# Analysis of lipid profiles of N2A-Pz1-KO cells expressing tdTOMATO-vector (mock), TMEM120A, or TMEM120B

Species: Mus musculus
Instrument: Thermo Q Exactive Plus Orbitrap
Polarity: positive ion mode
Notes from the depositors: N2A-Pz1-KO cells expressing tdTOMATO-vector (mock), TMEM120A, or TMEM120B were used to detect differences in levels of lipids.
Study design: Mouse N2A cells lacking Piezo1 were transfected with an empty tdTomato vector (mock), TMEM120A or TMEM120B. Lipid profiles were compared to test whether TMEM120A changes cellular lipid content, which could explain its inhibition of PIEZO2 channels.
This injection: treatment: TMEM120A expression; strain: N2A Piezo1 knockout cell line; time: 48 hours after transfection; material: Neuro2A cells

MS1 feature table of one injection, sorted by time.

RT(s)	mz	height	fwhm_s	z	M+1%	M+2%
929	710.6650	1.6e5	13	1	60	-
930	922.8064	2.0e5	11	1	66	-
930	696.6135	3.8e5	11	1	43	-
930	758.7227	1.1e5	11	1	54	-
931	784.7018	3.2e5	13	1	57	-
931	879.7469	2.6e5	11	-	-	-
931	937.8250	1.2e5	11	-	-	-
931	668.6545	1.2e5	14	1	49	-
931	869.7629	1.1e5	19	-	-	-
931	895.8146	1.1e5	23	-	-	-
931	951.7577	9.7e4	18	-	-	-
931	590.6232	8.6e4	11	-	-	-
931	903.7602	4.6e5	18	-	-	-
931	868.7956	2.1e5	17	1	56	-
931	726.6969	1.7e5	8	-	-	-
931	600.5559	1.0e5	12	-	-	-
931	518.4929	8.6e4	11	-	-	-
932	878.7435	4.5e5	11	-	-	-
933	756.7432	2.4e5	12	1	50	-
933	770.7592	1.6e5	11	1	61	-
933	843.7472	1.1e5	17	-	-	-
933	648.5922	9.9e4	16	-	-	-
933	724.6462	8.8e4	11	-	-	-
933	663.6279	4.2e5	12	1	48	-
933	714.6964	2.4e5	10	-	-	-
933	681.6388	1.3e5	10	-	-	-
933	784.7384	8.5e4	11	1	58	-
934	955.7908	6.1e5	18	-	-	-
934	868.7599	1.9e5	19	-	-	-
934	810.7174	1.8e5	12	1	58	-
934	641.6349	1.6e5	11	-	-	-
934	768.7434	1.0e5	12	1	59	-
934	703.6202	4.6e5	11	1	45	11
934	669.6384	1.8e5	11	-	-	-
934	730.6390	1.5e5	11	-	-	-
935	712.6443	4.2e5	12	1	50	-
935	397.3672	9.9e4	13	-	-	-
935	690.6466	9.8e4	11	-	-	-
935	738.6598	3.9e5	12	-	-	-
935	684.6867	1.7e5	11	-	-	-
935	715.6997	1.2e5	12	-	-	-
935	976.7701	9.5e4	19	1	61	-
936	621.6173	5.0e5	12	1	43	12
936	691.6203	3.3e5	10	1	42	-
936	729.6356	3.0e5	12	-	-	-
936	842.7073	2.7e5	13	1	66	21
936	528.5347	1.9e5	11	1	38	-
936	522.5241	1.9e5	11	1	38	-
936	425.3984	1.6e5	11	-	-	-
936	950.7543	1.5e5	19	-	-	-
936	665.6439	5.3e5	12	1	49	12
936	750.6961	4.9e5	12	1	54	-
936	661.6099	3.9e5	13	1	41	-
936	771.6466	2.7e5	14	1	52	-
936	972.7699	2.6e5	16	-	-	-
936	687.6257	1.9e5	12	-	-	-
936	904.7623	1.7e5	18	-	-	-
936	647.6327	1.4e5	12	-	-	-
936	981.8066	1.1e5	18	-	-	-
937	822.7112	1.7e5	12	-	-	-
937	383.3303	1.5e5	14	-	-	-
937	594.9433	2.5e5	452	-	-	-
937	739.6632	1.9e5	11	-	-	-
938	548.5396	1.1e5	12	-	-	-
938	604.5361	1.1e5	12	-	-	-
938	581.5499	3.0e5	11	-	-	-
938	973.7733	1.5e5	15	-	-	-
938	764.6023	1.3e5	13	1	61	-
939	800.7332	4.1e5	14	1	51	15
939	554.5502	3.6e5	11	1	49	-
939	764.6753	2.5e5	11	1	44	-
939	658.6611	2.0e5	10	-	-	-
939	726.6612	1.0e5	11	-	-	-
939	688.6282	8.5e4	13	-	-	-
940	868.7210	2.1e5	12	1	57	-
940	708.6856	1.5e5	11	-	-	-
940	713.6837	9.1e4	13	-	-	-
940	882.7742	8.9e4	4	-	-	-
940	603.5320	2.8e5	12	-	-	-
940	341.3046	2.5e5	13	1	25	-
940	582.5534	1.2e5	12	-	-	-
941	690.5812	4.4e5	10	1	48	16
941	826.7481	2.0e5	17	1	60	-
941	882.7328	7.6e5	13	1	68	22
941	828.6489	5.5e5	12	1	62	-
941	980.8035	1.9e5	18	-	-	-
942	896.7510	6.0e5	23	-	-	-
942	855.7469	4.2e5	11	1	29	-
942	819.6155	2.3e5	11	1	25	-
942	752.6757	1.6e5	12	-	-	-
942	823.7144	1.2e5	12	-	-	-
942	942.7882	8.4e4	18	-	-	-
942	924.8217	1.6e5	9	1	61	-
942	600.5819	1.3e5	10	-	-	-
942	826.6699	1.1e5	12	-	-	-
942	859.6990	9.9e4	11	-	-	-
942	738.6962	9.4e4	12	1	56	-
942	980.7540	9.3e4	10	1	71	-
943	712.6806	1.8e5	11	-	-	-
943	964.8527	1.2e5	10	1	68	-
943	629.5474	9.1e4	10	-	-	-
943	870.7737	9.0e4	19	-	-	-
943	854.7435	7.5e5	11	-	-	-
943	897.7541	3.7e5	23	-	-	-
943	520.5084	3.2e5	11	1	40	-
943	914.7930	9.9e4	17	-	-	-
943	536.5397	9.9e4	13	-	-	-
943	753.6793	8.4e4	12	-	-	-
944	624.5919	6.5e5	11	1	44	-
944	842.6910	1.6e5	11	-	-	-
944	938.8372	1.5e5	9	1	61	-
944	738.6176	1.1e5	10	-	-	-
944	885.7145	9.8e4	10	1	65	-
945	880.7591	7.6e5	11	1	58	17
945	950.8374	1.3e5	11	1	59	-
945	739.6213	9.0e4	9	-	-	-
945	896.8263	2.3e5	12	1	73	-
945	907.7776	1.2e5	12	-	-	-
945	854.8151	9.1e4	18	1	55	-
946	542.5504	3.2e5	11	-	-	-
946	854.7789	1.9e5	19	1	63	-
946	762.5866	1.7e5	11	1	46	-
946	580.5658	1.6e5	13	-	-	-
946	931.7909	1.5e5	16	-	-	-
946	812.7323	6.2e5	11	1	55	15
947	543.5538	1.2e5	10	-	-	-
948	922.8425	1.7e5	11	1	64	-
948	906.7748	1.7e5	12	-	-	-
948	778.6909	1.5e5	12	-	-	-
948	810.7540	1.4e5	11	1	47	-
948	790.6910	1.2e5	13	-	-	-
949	1004.8013	1.2e5	19	-	-	-
949	745.6309	1.1e5	9	1	50	-
949	905.8141	9.3e4	12	-	-	-
949	870.7385	7.5e5	15	-	-	-
949	828.7643	2.9e5	21	1	59	17
949	568.5658	2.1e5	12	1	36	-
949	667.5848	1.3e5	10	-	-	-
949	824.7693	1.3e5	13	-	-	-
949	978.7851	1.1e5	18	1	67	-
950	838.7485	5.3e5	12	1	56	-
950	691.6592	2.1e5	10	1	56	-
950	1000.8012	1.9e5	12	-	-	-
950	524.5399	1.8e5	10	1	36	-
950	872.7443	1.4e5	13	1	28	-
950	731.6517	2.6e5	10	1	55	-
950	507.5132	1.1e5	11	1	40	-
950	779.7307	1.0e5	11	-	-	-
951	666.5813	2.3e5	11	-	-	-
951	758.6706	9.3e4	8	-	-	-
951	667.6593	5.5e5	12	1	51	12
951	1055.5882	1.7e5	12	1	59	-
952	550.5556	5.0e5	11	1	38	-
952	649.6485	2.0e5	12	1	38	-
952	533.5289	1.0e5	11	-	-	-
952	1001.8046	9.9e4	16	1	43	-
952	753.7153	5.0e5	11	1	24	-
952	871.7418	4.4e5	14	-	-	-
952	689.6412	2.0e5	12	-	-	-
952	757.6673	1.7e5	9	-	-	-
952	693.6755	1.3e5	13	-	-	-
953	1008.8346	2.2e5	18	1	68	-
953	778.7275	1.8e5	12	-	-	-
953	836.7690	1.1e5	12	-	-	-
954	710.7013	3.9e5	11	-	-	-
954	370.2007	3.7e5	460	-	-	-
955	684.6857	7.9e5	11	1	49	12
955	692.5970	1.8e5	11	1	62	-
955	409.3824	9.2e4	11	-	-	-
956	409.2367	1.0e5	154	-	-	-
956	864.7644	9.2e4	11	-	-	-
956	958.7901	1.5e5	15	-	-	-
957	584.5971	6.6e5	11	1	47	12
957	754.6914	2.4e5	11	1	54	18
957	711.7048	2.2e5	10	-	-	-
957	576.5710	1.2e5	11	1	41	-
957	828.7282	1.3e5	13	1	50	-
957	850.7849	1.2e5	20	-	-	-
958	626.6075	7.9e5	11	1	42	10
958	565.5547	4.8e5	10	1	44	-
958	882.7757	2.3e5	10	1	59	-
958	897.7929	2.0e5	15	1	27	-
958	798.6769	1.5e5	11	-	-	-
958	959.7933	9.4e4	13	-	-	-
958	856.7954	5.6e5	13	1	59	19
958	922.7695	2.2e5	14	1	58	-
958	559.5753	1.7e5	9	-	-	-
958	611.6164	1.4e5	11	-	-	-
959	587.5365	5.9e5	11	-	-	-
959	861.7507	1.3e5	11	-	-	-
959	609.5816	1.1e5	11	1	38	-
959	797.6617	9.7e4	12	-	-	-
959	884.7543	8.5e4	11	-	-	-
960	610.6130	3.3e5	11	-	-	-
960	631.5628	1.3e5	12	-	-	-
960	780.7066	4.3e5	11	1	49	-
960	896.7896	3.1e5	13	-	-	-
960	588.5400	2.6e5	11	-	-	-
960	908.7906	2.0e5	12	1	61	-
960	564.5708	1.3e5	12	1	38	-
